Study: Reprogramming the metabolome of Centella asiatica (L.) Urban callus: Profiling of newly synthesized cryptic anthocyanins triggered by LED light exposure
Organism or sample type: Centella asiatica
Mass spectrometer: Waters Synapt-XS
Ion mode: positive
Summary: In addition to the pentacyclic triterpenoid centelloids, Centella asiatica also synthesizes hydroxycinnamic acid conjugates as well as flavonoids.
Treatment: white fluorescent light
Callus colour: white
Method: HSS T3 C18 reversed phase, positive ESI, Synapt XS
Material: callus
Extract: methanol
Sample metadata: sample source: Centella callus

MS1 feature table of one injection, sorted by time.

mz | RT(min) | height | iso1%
223.120 | 7.75 | 3.8e2 | -
1069.309 | 7.75 | 6.4e2 | 49
334.127 | 7.75 | 2.5e2 | -
354.236 | 7.76 | 6.2e2 | -
1070.361 | 7.76 | 2.5e2 | 41
533.145 | 7.76 | 2.7e2 | -
536.605 | 7.77 | 3.0e2 | -
535.488 | 7.77 | 6.1e2 | 42
288.083 | 7.77 | 3.4e2 | -
1069.343 | 7.78 | 4.6e2 | -
533.134 | 7.78 | 2.7e2 | -
281.180 | 7.78 | 4.1e2 | -
539.172 | 7.78 | 3.6e2 | -
517.180 | 7.79 | 2.3e2 | -
411.132 | 7.80 | 5.8e2 | -
349.213 | 7.80 | 3.0e2 | -
263.165 | 7.80 | 3.2e2 | -
344.260 | 7.81 | 4.6e2 | -
247.188 | 7.82 | 2.4e2 | -
327.230 | 7.82 | 2.2e2 | -
394.147 | 7.82 | 2.4e2 | -
535.232 | 7.83 | 3.6e2 | -
425.241 | 7.83 | 7.8e2 | 27
275.128 | 7.83 | 3.9e2 | -
200.006 | 7.83 | 3.1e2 | -
302.175 | 7.83 | 3.0e2 | -
426.243 | 7.83 | 2.4e2 | -
534.175 | 7.84 | 3.5e2 | -
389.193 | 7.84 | 2.9e2 | -
302.179 | 7.84 | 2.7e2 | -
420.236 | 7.84 | 2.2e2 | -
247.195 | 7.84 | 2.2e2 | -
218.123 | 7.85 | 3.4e2 | -
223.120 | 7.85 | 2.4e2 | -
506.237 | 7.85 | 7.1e2 | -
349.163 | 7.85 | 3.6e2 | -
354.316 | 7.85 | 2.4e2 | -
511.188 | 7.85 | 4.6e2 | 25
349.158 | 7.85 | 4.0e2 | -
507.247 | 7.85 | 2.5e2 | -
511.196 | 7.86 | 5.0e2 | 23
331.150 | 7.86 | 2.5e2 | -
340.192 | 7.86 | 3.5e2 | -
471.189 | 7.86 | 2.7e2 | -
453.193 | 7.86 | 2.2e2 | -
265.131 | 7.86 | 2.2e2 | -
506.228 | 7.87 | 6.8e2 | -
724.227 | 7.87 | 5.7e2 | -
339.142 | 7.87 | 2.4e2 | -
357.166 | 7.88 | 4.0e2 | -
224.149 | 7.88 | 2.8e2 | -
336.223 | 7.89 | 2.3e2 | -
161.078 | 7.89 | 3.6e2 | -
497.150 | 7.90 | 3.6e2 | -
247.191 | 7.91 | 2.6e2 | -
200.008 | 7.91 | 3.6e2 | -
209.111 | 7.91 | 2.2e2 | -
187.144 | 7.92 | 2.3e2 | -
467.199 | 7.92 | 7.7e2 | 35
477.257 | 7.92 | 5.5e2 | 32
537.174 | 7.93 | 5.3e2 | -
261.150 | 7.93 | 4.8e2 | -
280.128 | 7.93 | 2.2e2 | -
393.188 | 7.94 | 7.3e2 | -
247.187 | 7.94 | 2.8e2 | -
377.186 | 7.94 | 3.8e2 | -
324.228 | 7.94 | 3.7e2 | -
624.359 | 7.94 | 2.4e2 | -
354.178 | 7.95 | 4.3e2 | 33
243.157 | 7.96 | 4.8e2 | -
725.227 | 7.96 | 2.6e2 | -
578.194 | 7.96 | 2.2e2 | -
553.174 | 7.97 | 5.8e2 | 23
390.239 | 7.97 | 4.3e2 | 28
243.161 | 7.97 | 4.6e2 | -
452.170 | 7.97 | 3.6e2 | -
525.205 | 7.97 | 3.2e2 | -
280.122 | 7.97 | 2.5e2 | -
457.201 | 7.97 | 2.4e2 | -
467.134 | 7.97 | 2.4e2 | -
643.270 | 7.97 | 2.2e2 | -
447.209 | 7.97 | 5.3e2 | 35
525.212 | 7.98 | 3.8e2 | -
354.318 | 7.98 | 3.0e2 | -
412.167 | 7.98 | 2.4e2 | -
485.211 | 7.98 | 3.0e2 | -
578.210 | 7.98 | 2.7e2 | -
481.173 | 7.98 | 2.4e2 | -
429.143 | 7.99 | 6.4e2 | -
470.343 | 7.99 | 5.6e2 | -
364.222 | 7.99 | 4.1e2 | 25
164.097 | 7.99 | 2.4e2 | -
191.012 | 7.99 | 2.2e2 | -
585.196 | 7.99 | 2.8e2 | -
314.236 | 7.99 | 2.4e2 | -
325.168 | 7.99 | 2.2e2 | -
324.140 | 8.00 | 2.5e2 | -
247.192 | 8.00 | 2.4e2 | -
411.130 | 8.00 | 5.2e2 | -
489.255 | 8.00 | 4.8e2 | -
585.207 | 8.00 | 2.5e2 | 46
195.084 | 8.00 | 2.9e2 | -
579.182 | 8.00 | 2.2e2 | -
460.185 | 8.01 | 2.3e2 | -
177.071 | 8.01 | 4.1e2 | -
445.208 | 8.01 | 2.2e2 | -
247.187 | 8.01 | 2.8e2 | -
552.158 | 8.01 | 2.2e2 | -
181.148 | 8.02 | 3.2e2 | -
457.218 | 8.02 | 2.2e2 | 36
171.168 | 8.03 | 2.2e2 | -
441.148 | 8.03 | 6.2e2 | -
227.161 | 8.03 | 5.3e2 | -
181.151 | 8.04 | 5.2e2 | -
434.199 | 8.04 | 2.5e2 | -
415.167 | 8.04 | 2.8e2 | -
383.153 | 8.04 | 2.2e2 | -
224.151 | 8.04 | 2.9e2 | -
579.204 | 8.04 | 2.9e2 | -
837.236 | 8.04 | 2.5e2 | -
383.167 | 8.04 | 2.2e2 | -
579.190 | 8.05 | 3.6e2 | -
404.217 | 8.05 | 2.8e2 | -
741.332 | 8.05 | 2.7e2 | -
389.084 | 8.06 | 7.4e2 | -
395.184 | 8.06 | 6.5e2 | -
741.312 | 8.06 | 2.8e2 | -
279.197 | 8.07 | 6.1e2 | -
187.147 | 8.08 | 2.6e2 | -
682.271 | 8.08 | 3.2e2 | 33
398.204 | 8.08 | 2.4e2 | -
424.794 | 8.09 | 2.8e2 | -
403.160 | 8.09 | 2.3e2 | -
406.150 | 8.10 | 5.8e2 | -
415.163 | 8.11 | 3.3e2 | -
403.168 | 8.11 | 2.7e2 | -
467.159 | 8.13 | 7.8e2 | 16
238.130 | 8.13 | 4.1e2 | -
357.732 | 8.13 | 2.3e2 | -
463.199 | 8.13 | 2.3e2 | -
714.450 | 8.13 | 2.6e2 | 37
227.161 | 8.14 | 5.6e2 | -
181.150 | 8.14 | 4.8e2 | -
489.218 | 8.14 | 3.0e2 | -
171.166 | 8.14 | 2.9e2 | -
398.215 | 8.14 | 2.7e2 | 30
727.242 | 8.14 | 7.1e2 | 41
409.151 | 8.14 | 4.2e2 | -
489.225 | 8.14 | 2.8e2 | -
527.215 | 8.14 | 2.7e2 | -
471.193 | 8.15 | 2.6e2 | -
728.259 | 8.15 | 2.6e2 | -
446.209 | 8.16 | 5.1e2 | -
163.092 | 8.16 | 4.6e2 | -
404.191 | 8.16 | 3.2e2 | -
411.168 | 8.16 | 2.8e2 | -
586.196 | 8.16 | 2.5e2 | -
287.083 | 8.16 | 4.6e2 | -
527.222 | 8.16 | 3.1e2 | 49
451.168 | 8.17 | 6.4e2 | 36
405.215 | 8.17 | 2.3e2 | -
290.113 | 8.17 | 3.5e2 | -
305.153 | 8.18 | 4.6e2 | 24
314.238 | 8.18 | 2.8e2 | -
361.121 | 8.18 | 2.7e2 | -
820.288 | 8.18 | 2.4e2 | -
387.145 | 8.18 | 2.9e2 | -
561.189 | 8.18 | 2.3e2 | -
822.278 | 8.18 | 3.4e2 | 42
341.198 | 8.19 | 5.8e2 | -
673.295 | 8.19 | 4.9e2 | 32
249.084 | 8.19 | 4.4e2 | -
231.193 | 8.19 | 4.1e2 | -
181.150 | 8.19 | 6.9e2 | -
373.147 | 8.19 | 4.4e2 | -
519.229 | 8.19 | 3.9e2 | -
261.149 | 8.19 | 6.6e2 | -
357.163 | 8.19 | 3.4e2 | -
215.139 | 8.19 | 2.4e2 | -
465.298 | 8.20 | 3.2e2 | 82
187.142 | 8.20 | 2.9e2 | -
354.321 | 8.20 | 2.2e2 | -
481.229 | 8.21 | 4.6e2 | -
471.200 | 8.21 | 2.9e2 | -
318.212 | 8.21 | 4.1e2 | -
330.234 | 8.21 | 3.7e2 | -
820.262 | 8.21 | 2.3e2 | -
537.158 | 8.22 | 2.3e2 | -
280.125 | 8.22 | 2.2e2 | -
408.223 | 8.23 | 3.3e2 | -
179.085 | 8.23 | 3.2e2 | -
820.275 | 8.23 | 2.2e2 | -
580.194 | 8.24 | 7.4e2 | 43
204.085 | 8.24 | 4.3e2 | -
224.152 | 8.24 | 3.6e2 | -
158.075 | 8.24 | 3.5e2 | -
407.110 | 8.24 | 2.3e2 | -
388.290 | 8.25 | 6.7e2 | -
760.290 | 8.25 | 4.1e2 | 42
393.243 | 8.25 | 3.3e2 | -
265.597 | 8.25 | 2.4e2 | -
416.199 | 8.25 | 5.4e2 | 23
438.312 | 8.25 | 3.3e2 | -
371.262 | 8.25 | 2.5e2 | -
149.074 | 8.25 | 2.4e2 | -
432.162 | 8.25 | 2.3e2 | -
195.084 | 8.26 | 5.1e2 | -
421.149 | 8.26 | 3.9e2 | -
210.156 | 8.26 | 3.3e2 | -
392.144 | 8.26 | 2.9e2 | -
334.208 | 8.26 | 2.4e2 | -
322.208 | 8.26 | 3.6e2 | -
250.131 | 8.26 | 2.5e2 | -
416.191 | 8.26 | 6.8e2 | -
322.204 | 8.26 | 3.1e2 | -
738.244 | 8.26 | 2.5e2 | -
153.143 | 8.27 | 3.6e2 | -
436.166 | 8.27 | 4.0e2 | -
575.229 | 8.27 | 2.9e2 | 38
199.201 | 8.27 | 2.6e2 | -
227.199 | 8.27 | 2.5e2 | -
645.243 | 8.27 | 2.2e2 | -
738.229 | 8.27 | 3.0e2 | 38
738.257 | 8.27 | 2.8e2 | 61
679.247 | 8.27 | 2.6e2 | 38
752.497 | 8.28 | 2.3e2 | -
908.288 | 8.29 | 4.6e2 | -
738.250 | 8.29 | 4.1e2 | -
404.195 | 8.29 | 2.7e2 | 41
409.145 | 8.29 | 2.4e2 | -
326.233 | 8.29 | 2.6e2 | -
646.266 | 8.30 | 4.0e2 | -
738.224 | 8.30 | 2.8e2 | -
646.280 | 8.30 | 3.6e2 | 48
210.130 | 8.30 | 2.3e2 | -
347.176 | 8.30 | 3.9e2 | -
639.364 | 8.30 | 2.5e2 | -
170.132 | 8.31 | 6.9e2 | -
188.146 | 8.31 | 6.3e2 | -
403.200 | 8.31 | 6.0e2 | 40
354.321 | 8.31 | 2.7e2 | -
310.156 | 8.31 | 2.4e2 | -
170.134 | 8.31 | 5.2e2 | -
581.203 | 8.32 | 4.4e2 | 32
334.205 | 8.32 | 4.3e2 | 32
334.210 | 8.32 | 4.7e2 | 30
227.160 | 8.32 | 6.8e2 | -
181.151 | 8.32 | 2.6e2 | -
209.149 | 8.33 | 5.6e2 | -
652.240 | 8.33 | 4.7e2 | 37
223.119 | 8.33 | 4.6e2 | -
528.234 | 8.33 | 2.3e2 | -
438.310 | 8.33 | 3.0e2 | -
713.222 | 8.34 | 5.8e2 | 42
224.150 | 8.34 | 3.2e2 | -
205.102 | 8.34 | 2.5e2 | -
528.249 | 8.34 | 2.2e2 | 50
251.094 | 8.34 | 5.4e2 | -
713.234 | 8.34 | 5.1e2 | 47
573.174 | 8.34 | 2.5e2 | 43
231.193 | 8.34 | 2.4e2 | -
471.202 | 8.35 | 7.0e2 | -
435.172 | 8.35 | 4.9e2 | -
573.185 | 8.35 | 2.9e2 | 35
205.112 | 8.35 | 2.7e2 | -
645.875 | 8.35 | 2.6e2 | 72
205.107 | 8.35 | 2.6e2 | -
265.132 | 8.35 | 3.7e2 | -
507.253 | 8.35 | 3.7e2 | 42
679.254 | 8.35 | 3.6e2 | -
453.185 | 8.36 | 5.3e2 | -
331.150 | 8.36 | 4.3e2 | -
823.298 | 8.36 | 6.0e2 | -
823.270 | 8.37 | 6.4e2 | -
647.259 | 8.37 | 5.3e2 | 41
639.406 | 8.37 | 4.2e2 | 39
661.234 | 8.37 | 3.0e2 | -
565.237 | 8.37 | 2.3e2 | -
354.321 | 8.37 | 2.2e2 | -
537.236 | 8.37 | 5.9e2 | 37
639.417 | 8.37 | 3.9e2 | 42
536.164 | 8.37 | 4.5e2 | -
289.180 | 8.37 | 4.4e2 | 25
642.302 | 8.38 | 6.4e2 | 43
519.230 | 8.38 | 2.2e2 | -
289.077 | 8.38 | 3.2e2 | -
280.122 | 8.38 | 2.3e2 | -
253.146 | 8.39 | 2.3e2 | -
495.268 | 8.39 | 7.0e2 | 27
637.212 | 8.39 | 6.6e2 | -
909.282 | 8.39 | 4.6e2 | 45
909.311 | 8.39 | 3.4e2 | 41
824.323 | 8.39 | 3.1e2 | -
567.188 | 8.40 | 3.0e2 | -
247.192 | 8.40 | 3.0e2 | -
390.239 | 8.40 | 4.5e2 | -
280.129 | 8.40 | 2.4e2 | -
567.248 | 8.41 | 4.8e2 | 45
666.284 | 8.41 | 3.0e2 | -
426.181 | 8.42 | 6.8e2 | 26
567.179 | 8.42 | 3.0e2 | -
500.219 | 8.42 | 2.9e2 | -
301.163 | 8.42 | 2.6e2 | -
200.010 | 8.42 | 2.2e2 | -
457.228 | 8.42 | 6.7e2 | -
227.161 | 8.42 | 6.6e2 | -
551.238 | 8.43 | 3.6e2 | 32
666.297 | 8.43 | 3.4e2 | -
209.149 | 8.43 | 3.1e2 | -
659.864 | 8.43 | 2.4e2 | 44
354.316 | 8.43 | 2.4e2 | -
301.171 | 8.43 | 2.6e2 | -
448.174 | 8.43 | 2.5e2 | -
488.306 | 8.43 | 2.4e2 | -
302.198 | 8.43 | 3.9e2 | -
360.225 | 8.44 | 4.9e2 | -
727.239 | 8.44 | 4.6e2 | -
247.187 | 8.44 | 3.0e2 | -
191.012 | 8.44 | 2.2e2 | -
481.226 | 8.44 | 4.2e2 | 45
383.256 | 8.44 | 3.2e2 | -
252.196 | 8.44 | 2.6e2 | -
354.322 | 8.44 | 2.3e2 | -
347.183 | 8.45 | 3.7e2 | -
506.215 | 8.45 | 3.0e2 | -
603.195 | 8.45 | 2.7e2 | -
194.139 | 8.45 | 2.6e2 | -
423.139 | 8.45 | 3.7e2 | -
609.271 | 8.45 | 3.4e2 | -
567.189 | 8.45 | 3.0e2 | -
506.227 | 8.45 | 3.0e2 | -
573.187 | 8.46 | 2.7e2 | -
280.119 | 8.46 | 2.5e2 | -
463.231 | 8.46 | 2.5e2 | 37
163.055 | 8.46 | 5.2e2 | -
573.175 | 8.46 | 3.8e2 | -
423.126 | 8.46 | 3.7e2 | -
251.093 | 8.47 | 3.9e2 | -
688.291 | 8.48 | 2.7e2 | 50
317.146 | 8.48 | 2.6e2 | -
290.115 | 8.48 | 2.3e2 | -
373.125 | 8.48 | 2.3e2 | -
299.135 | 8.49 | 3.4e2 | -
649.277 | 8.49 | 2.9e2 | -
338.237 | 8.50 | 7.1e2 | -
448.160 | 8.50 | 3.4e2 | -
448.166 | 8.50 | 3.7e2 | 49
494.217 | 8.50 | 2.4e2 | -
494.208 | 8.51 | 2.4e2 | -
423.133 | 8.51 | 6.1e2 | 28
478.244 | 8.52 | 3.0e2 | -
360.225 | 8.53 | 7.6e2 | 29
478.234 | 8.53 | 3.3e2 | -
195.122 | 8.53 | 3.2e2 | -
247.196 | 8.53 | 2.7e2 | -
243.137 | 8.53 | 3.6e2 | -
483.236 | 8.53 | 3.0e2 | -
639.348 | 8.53 | 2.8e2 | -
280.125 | 8.53 | 2.2e2 | -
722.218 | 8.54 | 3.2e2 | -
531.199 | 8.55 | 2.5e2 | -
245.209 | 8.55 | 4.4e2 | -
908.279 | 8.55 | 2.5e2 | -
822.291 | 8.56 | 3.8e2 | -
448.225 | 8.56 | 2.7e2 | -
429.227 | 8.56 | 3.4e2 | -
822.268 | 8.56 | 3.2e2 | 54
453.178 | 8.56 | 2.4e2 | 33
171.165 | 8.57 | 2.6e2 | -
280.121 | 8.57 | 2.2e2 | -
759.311 | 8.58 | 3.8e2 | 43
405.121 | 8.58 | 4.3e2 | -
337.253 | 8.58 | 2.7e2 | -
252.198 | 8.58 | 3.9e2 | -
536.165 | 8.58 | 3.8e2 | 47
443.203 | 8.58 | 2.2e2 | -
423.137 | 8.58 | 2.2e2 | 25
177.073 | 8.59 | 6.4e2 | -
477.148 | 8.59 | 3.6e2 | -
224.151 | 8.59 | 3.2e2 | -
227.161 | 8.59 | 3.0e2 | -
212.166 | 8.59 | 7.2e2 | -
195.083 | 8.59 | 4.9e2 | -
906.283 | 8.59 | 2.3e2 | -
432.321 | 8.60 | 6.1e2 | -
437.276 | 8.61 | 2.9e2 | 30
480.299 | 8.61 | 2.4e2 | 44
391.802 | 8.61 | 2.2e2 | 61
200.014 | 8.62 | 2.4e2 | -
209.147 | 8.63 | 2.7e2 | -
530.243 | 8.63 | 3.5e2 | -
224.147 | 8.63 | 2.6e2 | -
584.229 | 8.63 | 2.3e2 | -
530.225 | 8.64 | 2.8e2 | -
754.333 | 8.64 | 5.5e2 | -
755.310 | 8.64 | 2.6e2 | -
551.160 | 8.65 | 2.4e2 | -
224.149 | 8.66 | 3.2e2 | -
661.234 | 8.66 | 4.4e2 | 48
517.178 | 8.66 | 4.7e2 | 32
